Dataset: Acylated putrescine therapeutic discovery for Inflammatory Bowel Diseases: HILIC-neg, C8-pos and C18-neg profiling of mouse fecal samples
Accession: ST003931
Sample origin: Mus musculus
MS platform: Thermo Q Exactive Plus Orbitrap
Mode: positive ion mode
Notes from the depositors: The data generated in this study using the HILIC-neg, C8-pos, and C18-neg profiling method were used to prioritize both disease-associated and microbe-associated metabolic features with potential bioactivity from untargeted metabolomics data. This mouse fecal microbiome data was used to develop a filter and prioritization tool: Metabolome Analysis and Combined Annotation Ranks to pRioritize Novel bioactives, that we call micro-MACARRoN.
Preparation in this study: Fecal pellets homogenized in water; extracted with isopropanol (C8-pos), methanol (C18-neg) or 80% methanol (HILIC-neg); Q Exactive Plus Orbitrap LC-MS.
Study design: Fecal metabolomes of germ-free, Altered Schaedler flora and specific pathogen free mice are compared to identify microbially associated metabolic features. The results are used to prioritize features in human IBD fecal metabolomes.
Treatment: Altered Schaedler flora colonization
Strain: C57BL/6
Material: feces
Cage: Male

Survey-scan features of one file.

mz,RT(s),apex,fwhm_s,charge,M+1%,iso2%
753.534,332,3.5e5,7,2,85,-
793.628,332,2.4e5,3,1,54,-
368.316,332,2.3e5,14,-,-,-
739.501,332,1.1e6,6,1,50,13
537.718,332,2.6e5,8,-,-,-
288.922,332,2.4e5,5,-,-,-
493.692,332,2.4e5,5,-,-,-
383.256,333,1.0e6,4,1,24,-
710.010,333,3.9e5,6,2,53,-
253.253,333,3.8e5,5,1,19,-
587.402,333,2.2e5,5,3,92,-
348.290,333,2.6e5,5,1,20,-
580.365,333,1.2e6,4,1,32,-
697.560,333,1.0e6,5,-,-,-
711.575,333,8.2e5,3,1,45,11
687.997,333,3.7e5,6,-,-,-
356.279,333,3.5e5,4,-,-,-
249.185,334,4.0e5,7,1,16,-
402.338,334,3.4e5,4,1,25,-
494.421,334,3.2e5,3,1,31,-
376.342,334,8.9e5,5,-,-,-
698.563,334,4.1e5,5,1,32,-
687.495,335,4.4e5,7,-,-,-
665.482,335,2.9e5,6,2,84,-
463.379,335,2.4e5,5,1,26,-
761.483,335,3.8e5,3,1,46,-
393.278,335,6.0e5,5,1,24,-
237.075,335,9.2e5,22,1,5,7
435.270,336,3.7e5,2,1,20,-
307.261,336,7.5e5,3,1,21,-
379.263,336,6.5e5,5,-,-,-
374.307,336,6.1e5,5,1,19,-
325.211,336,5.1e5,4,1,23,-
421.254,336,4.7e5,5,-,-,-
572.369,336,3.8e5,3,1,33,-
412.379,336,4.1e5,3,1,45,-
404.316,336,4.7e5,4,1,31,-
296.198,336,2.4e5,4,-,-,-
363.182,337,1.3e6,5,-,-,-
851.639,337,3.2e5,4,-,-,-
635.388,337,3.3e5,4,1,36,-
355.216,337,1.0e6,5,1,19,-
377.198,337,5.0e5,4,1,22,-
641.404,337,3.7e5,5,1,44,-
295.195,337,1.2e6,5,-,-,-
573.417,337,9.8e5,4,1,35,-
278.246,337,5.1e5,6,1,20,-
341.200,337,4.7e5,5,1,22,-
845.622,337,2.9e5,3,-,-,-
327.221,338,7.4e5,5,1,19,-
313.205,338,3.5e5,5,1,22,-
354.232,338,3.1e5,5,-,-,-
329.245,338,5.1e5,2,1,29,-
371.316,338,3.0e5,4,-,-,-
364.185,338,2.8e5,5,-,-,-
490.374,338,2.6e5,4,1,36,-
369.199,338,2.6e5,5,-,-,-
393.298,338,2.4e5,4,1,33,-
324.290,338,7.6e5,3,1,23,-
328.321,338,5.6e5,4,1,24,-
351.227,338,4.1e5,3,1,25,-
350.305,338,2.7e5,5,1,28,-
513.274,339,5.2e5,3,1,32,-
577.398,339,3.2e5,6,-,-,-
227.183,339,3.2e5,25,-,-,-
598.489,339,2.6e5,4,1,35,-
238.067,339,4.0e5,22,-,-,-
554.463,339,2.6e5,5,1,36,-
377.268,339,1.3e6,6,-,-,-
419.352,339,5.7e5,6,1,33,-
492.324,339,3.7e5,3,1,35,-
475.298,339,3.0e5,4,1,47,-
256.227,340,3.7e5,6,1,26,-
510.437,340,3.4e5,4,1,22,-
431.170,340,3.1e5,8,1,21,-
266.173,340,1.1e6,8,1,15,-
258.206,340,6.1e5,34,-,-,-
315.289,340,4.6e5,4,1,23,-
243.196,340,3.6e5,5,-,-,-
450.394,340,3.7e5,4,1,31,-
378.272,340,3.3e5,6,-,-,-
577.733,340,3.3e5,6,-,-,-
771.646,340,3.2e5,2,1,48,-
669.614,340,3.0e5,3,-,-,-
466.411,340,2.8e5,5,1,22,-
362.303,340,3.9e5,4,-,-,-
571.742,340,2.5e5,6,-,-,-
259.190,340,2.3e5,4,-,-,-
334.332,341,7.5e5,5,1,22,-
552.370,341,3.5e5,3,1,41,-
221.175,341,2.7e5,4,-,-,-
250.178,341,8.0e5,4,-,-,-
424.283,341,7.3e5,5,1,28,-
557.066,341,3.5e5,6,3,73,-
399.251,341,3.1e5,7,1,31,-
622.575,341,3.9e5,3,1,49,-
449.154,341,3.8e5,8,1,23,-
542.390,341,3.5e5,7,3,104,-
572.076,341,2.7e5,3,-,-,-
344.327,341,2.3e5,5,1,22,-
592.074,342,2.4e5,6,3,134,-
527.715,342,3.6e5,6,3,87,-
384.347,342,1.4e6,6,1,25,-
406.329,342,1.3e6,4,1,25,-
636.554,342,5.3e5,5,1,44,-
782.555,342,2.8e5,8,2,86,-
589.565,343,1.3e6,3,1,38,8
322.251,343,4.5e5,5,1,20,-
456.441,343,3.4e5,4,1,33,-
760.542,343,2.8e5,7,-,-,-
636.981,343,2.4e5,7,2,44,-
296.220,343,6.2e5,6,1,17,-
715.501,343,4.8e5,6,-,-,-
716.514,343,2.8e5,7,1,43,-
483.381,343,5.8e5,5,1,30,-
498.364,343,2.9e5,5,-,-,-
607.084,343,2.4e5,7,-,-,-
566.349,344,4.2e5,7,-,-,-
739.031,344,2.7e5,8,-,-,-
761.043,344,2.4e5,6,1,19,-
636.479,344,3.2e5,5,-,-,-
356.293,344,2.9e5,5,-,-,-
513.040,344,2.6e5,7,3,99,-
664.586,344,6.6e5,3,-,-,-
288.922,344,2.4e5,5,-,-,-
435.347,344,4.7e5,5,1,32,-
591.426,344,2.3e5,8,1,43,-
738.529,345,3.8e5,7,-,-,-
717.017,345,2.2e5,7,-,-,-
665.589,345,2.8e5,3,1,29,-
334.311,346,7.4e5,10,1,25,-
425.305,346,4.7e5,7,1,29,-
538.387,346,1.3e6,4,1,30,-
591.460,346,2.4e5,3,1,39,-
569.478,346,4.7e5,3,1,38,-
324.290,346,3.4e5,4,1,20,-
353.245,346,2.8e5,8,1,28,-
351.227,347,5.0e5,2,1,26,-
329.245,347,3.5e5,2,1,21,-
496.340,347,3.0e5,4,-,-,-
379.263,347,3.6e5,3,1,20,-
631.465,347,2.9e5,3,1,43,-
567.082,347,2.4e5,4,3,90,-
609.484,347,6.2e5,2,1,38,-
305.245,347,5.0e5,2,1,17,-
395.214,347,3.6e5,3,1,29,-
693.436,347,2.7e5,3,1,52,-
923.669,347,2.5e5,2,1,64,-
389.197,348,9.3e5,4,1,23,-
353.236,348,3.7e5,3,1,23,-
374.307,348,3.6e5,3,-,-,-
403.213,348,3.5e5,4,1,24,-
929.687,348,3.1e5,3,1,70,-
367.216,348,4.2e5,3,1,24,-
380.247,348,3.2e5,3,-,-,-
452.314,348,2.4e5,2,-,-,-
508.377,348,1.0e6,4,1,34,-
381.232,348,9.1e5,4,1,23,-
430.332,348,8.7e5,3,1,29,-
488.311,348,6.0e5,3,-,-,-
363.286,348,3.6e5,2,1,25,-
685.535,348,7.0e5,3,-,-,-
406.297,348,6.6e5,2,-,-,-
421.309,348,6.4e5,2,1,27,-
719.561,348,5.1e5,2,1,38,-
711.575,349,9.2e5,2,1,50,10
680.522,349,4.4e5,2,-,-,-
764.606,349,2.8e5,2,-,-,-
597.414,349,2.7e5,2,-,-,-
765.603,349,1.0e6,4,1,52,-
595.384,349,4.3e5,3,-,-,-
983.757,349,3.1e5,2,-,-,-
339.221,349,2.5e5,4,-,-,-
510.393,349,7.3e5,4,-,-,-
782.667,349,6.3e5,3,-,-,-
747.506,349,3.7e5,2,-,-,-
513.303,349,3.7e5,2,1,40,-
686.539,349,3.6e5,2,-,-,-
779.619,349,3.1e5,2,-,-,-
714.606,349,2.9e5,1,-,-,-
679.519,349,1.1e6,2,-,-,-
508.347,349,6.9e5,4,-,-,-
612.447,350,5.1e5,4,-,-,-
385.311,350,1.4e6,3,-,-,-
381.265,350,4.6e5,2,-,-,-
399.328,350,4.4e5,2,-,-,-
399.270,350,4.0e5,2,-,-,-
511.256,350,2.5e5,2,-,-,-
444.272,350,6.6e5,1,-,-,-
757.656,350,4.0e5,2,-,-,-
1037.828,351,1.2e6,2,1,81,-
642.603,351,5.0e5,2,-,-,-
707.598,351,1.1e6,6,-,-,-
708.604,351,8.6e5,6,-,-,-
668.619,351,5.5e5,3,-,-,-
447.347,351,5.0e5,3,-,-,-
771.580,351,5.0e5,2,-,-,-
384.307,351,9.5e5,5,-,-,-
441.338,351,6.5e5,2,-,-,-
750.601,351,4.3e5,3,-,-,-
768.578,352,1.0e6,5,-,-,-
818.567,352,8.2e5,6,-,-,-
815.593,352,1.2e6,5,1,77,-
725.611,353,8.0e5,6,-,-,-
763.566,353,6.9e5,5,-,-,-
803.584,353,6.9e5,3,-,-,-
457.284,354,1.2e6,7,-,-,-
745.646,354,1.1e6,5,-,-,-
314.277,355,5.7e5,19,-,-,-
399.328,355,6.8e5,4,-,-,-
782.667,355,5.5e5,3,-,-,-
745.537,355,3.5e5,2,-,-,-
368.425,355,1.1e6,4,1,25,-
420.348,355,3.9e5,2,-,-,-
756.652,356,1.3e6,6,1,49,-
385.331,356,5.8e5,2,-,-,-
532.387,356,5.0e5,2,3,67,-
547.062,356,5.0e5,2,-,-,-
767.550,356,4.6e5,3,-,-,-
330.337,356,4.3e5,3,-,-,-
764.606,356,2.7e5,3,-,-,-
425.304,356,4.8e5,5,-,-,-
615.779,356,3.5e5,2,3,105,-
508.347,356,8.8e5,4,1,29,-
525.272,356,4.2e5,3,-,-,-
579.243,356,3.5e5,4,-,-,-
458.287,356,3.2e5,3,-,-,-
790.066,356,2.7e5,3,-,-,-
571.753,356,2.4e5,7,-,-,-
449.285,356,1.2e6,5,-,-,-
766.606,356,5.2e5,3,-,-,-
642.603,356,2.3e5,3,-,-,-
665.500,357,5.1e5,4,2,73,-
518.046,357,3.0e5,2,-,-,-
522.363,357,2.6e5,2,-,-,-
407.294,357,1.1e6,7,1,23,-
511.256,357,8.2e5,5,-,-,-
430.369,358,3.5e5,4,-,-,-
630.455,358,2.4e5,2,-,-,-
723.523,358,2.2e5,5,2,52,-
711.575,358,8.9e5,6,-,-,-
513.303,358,4.4e5,4,-,-,-
594.413,358,4.1e5,4,-,-,-
421.309,358,3.7e5,5,1,27,-
450.395,358,3.2e5,4,-,-,-
406.297,358,2.8e5,5,-,-,-
466.275,358,2.3e5,4,-,-,-
601.104,358,3.2e5,4,3,61,-
630.768,359,2.3e5,2,-,-,-
654.461,359,2.3e5,3,-,-,-
712.578,359,3.6e5,6,-,-,-
464.410,359,3.0e5,4,-,-,-
432.360,359,2.7e5,4,-,-,-
455.350,360,8.5e5,5,1,29,-
664.586,360,2.4e5,7,-,-,-
625.111,361,2.7e5,6,3,72,-
616.427,361,3.0e5,5,-,-,-
407.314,361,2.3e5,6,-,-,-
351.289,362,2.8e5,4,1,28,-
616.093,362,2.7e5,6,-,-,-
288.922,362,2.5e5,18,-,-,-
610.436,362,2.8e5,6,3,108,-
595.760,362,3.7e5,7,1,24,-
771.576,363,8.8e5,4,1,48,17
296.220,363,7.7e5,18,-,-,-
626.464,363,3.4e5,4,1,34,-
596.095,363,2.9e5,6,-,-,-
279.159,363,5.6e5,6,1,18,-
429.241,363,4.5e5,4,-,-,-
626.350,363,2.2e5,4,1,43,-
449.338,364,7.4e5,5,1,37,-
367.369,364,5.2e5,5,-,-,-
408.309,364,8.5e5,32,1,28,-
581.085,364,4.4e5,5,3,75,-
552.403,365,1.3e6,5,-,-,-
425.305,365,4.9e5,5,1,33,-
566.409,365,3.2e5,8,3,95,-
319.300,365,3.0e5,5,-,-,-
553.407,366,4.0e5,5,-,-,-
551.734,366,2.5e5,6,-,-,-
510.356,366,2.4e5,5,1,35,-
486.431,366,4.7e5,5,1,37,-
566.350,366,2.6e5,17,-,-,-
511.284,367,6.9e5,5,1,33,-
350.306,367,4.1e5,5,1,26,-
570.401,367,3.2e5,4,-,-,-
552.069,367,2.3e5,8,-,-,-
537.059,367,2.3e5,7,3,93,-
371.359,367,2.6e5,5,-,-,-
635.128,367,2.3e5,6,3,95,-
694.522,368,5.1e5,8,1,31,-
393.298,369,7.1e5,4,1,23,-
388.342,369,3.5e5,4,1,27,-
605.778,369,2.3e5,6,-,-,-
620.453,369,2.3e5,8,3,101,-
583.397,369,4.4e5,10,1,37,-
402.358,369,3.6e5,4,1,21,-
578.442,369,2.7e5,6,1,38,-
695.023,370,3.3e5,9,-,-,-
606.111,370,2.5e5,6,-,-,-
682.449,370,3.1e5,4,1,43,-
485.340,371,1.0e6,5,1,34,7
446.376,371,8.2e5,5,-,-,-
445.368,371,3.3e5,6,-,-,-
644.793,371,2.3e5,6,-,-,-
464.411,371,7.3e5,5,1,32,-
591.101,371,2.4e5,7,3,92,-
324.326,371,4.8e5,4,1,23,-
321.279,372,4.8e5,4,1,26,-
338.306,372,2.6e5,4,1,20,-
578.419,372,2.4e5,5,1,38,-
395.314,372,1.2e6,4,1,25,-
629.783,372,2.8e5,7,3,86,-
415.358,373,1.0e6,5,1,28,-
441.337,373,5.6e5,4,1,33,-
373.332,373,4.9e5,3,-,-,-
472.379,373,3.6e5,5,1,36,-
484.473,373,3.5e5,5,1,35,-
644.459,373,2.6e5,4,-,-,-
437.340,373,5.6e5,5,1,34,-
252.046,374,2.2e5,17,-,-,-
425.305,374,3.3e5,6,1,37,-
615.108,374,2.8e5,8,1,28,-
395.368,374,4.7e5,5,1,33,-
600.432,374,3.2e5,7,-,-,-
615.442,375,3.2e5,7,-,-,-
600.767,375,3.3e5,7,-,-,-
459.201,376,2.8e5,7,-,-,-
447.383,376,5.0e5,10,1,32,-
399.362,376,4.0e5,4,-,-,-
556.406,376,2.6e5,7,-,-,-
585.757,377,3.6e5,6,3,74,-
629.403,377,2.5e5,4,1,38,-
417.373,377,8.4e5,5,1,33,-
331.262,377,3.0e5,3,1,19,-
369.231,377,2.8e5,5,-,-,-
434.400,377,2.8e5,4,1,28,-
571.081,377,2.7e5,8,3,93,-
697.467,377,2.3e5,4,1,40,-
309.279,377,1.3e6,3,1,23,-
326.306,377,1.2e6,3,1,23,-
354.270,377,9.0e5,29,1,15,-
439.355,377,7.0e5,3,1,33,-
383.247,377,5.7e5,5,-,-,-
407.294,377,3.3e5,5,1,18,-
405.229,377,2.9e5,5,1,28,-
405.300,377,2.3e5,8,-,-,-
425.378,378,5.5e5,5,1,31,-
629.480,378,5.5e5,3,-,-,-
402.339,378,2.9e5,4,-,-,-
263.237,378,2.8e5,4,1,29,-
654.475,378,2.4e5,7,1,32,-
330.246,378,2.4e5,3,-,-,-
355.252,378,3.8e5,5,1,23,-
256.227,378,4.4e5,5,1,18,-
432.384,378,3.1e5,9,2,37,-
724.545,378,2.2e5,9,-,-,-
329.243,378,1.1e6,3,-,-,-
285.298,378,9.7e5,35,-,-,-
306.277,378,9.4e5,20,1,21,-
391.213,378,9.3e5,5,-,-,-
323.226,378,9.0e5,5,-,-,-
266.173,378,8.8e5,5,1,16,-
607.498,378,8.0e5,3,1,33,-
278.246,378,4.5e5,12,1,17,-
654.811,378,2.9e5,5,-,-,-
630.484,378,2.4e5,3,1,29,-
597.450,379,3.1e5,3,1,45,-
444.383,379,5.2e5,6,-,-,-
337.308,380,1.2e6,3,1,21,-
343.321,380,7.1e5,4,1,22,-
723.542,380,5.8e5,9,2,74,-
639.800,380,3.3e5,5,3,90,-
393.315,380,2.4e5,4,-,-,-
541.731,380,2.3e5,7,-,-,-
360.347,380,2.2e5,5,-,-,-
610.448,381,3.1e5,5,1,29,-
376.379,381,6.6e5,4,1,26,-
383.292,381,5.3e5,4,1,25,-
625.458,381,3.4e5,6,-,-,-
596.107,381,2.8e5,6,-,-,-
711.648,382,4.8e5,3,1,52,-
725.627,382,2.5e5,4,1,62,-
383.367,382,1.3e6,5,1,32,4
580.401,382,9.9e5,4,1,35,10
595.773,382,3.5e5,6,1,18,-
625.125,382,3.0e5,7,-,-,-
649.130,382,3.0e5,5,-,-,-
610.783,382,2.6e5,7,3,63,-
465.371,383,3.3e5,6,1,39,-
334.308,383,7.1e5,5,1,25,-
649.464,383,2.9e5,6,3,61,-
634.789,385,2.6e5,8,-,-,-
415.357,385,3.8e5,5,1,26,-
620.113,385,2.7e5,9,3,77,-
703.508,385,2.8e5,6,-,-,-
566.421,385,2.8e5,6,3,56,-
449.154,386,5.2e5,9,-,-,-
634.454,386,3.2e5,8,-,-,-
619.779,386,3.1e5,7,-,-,-
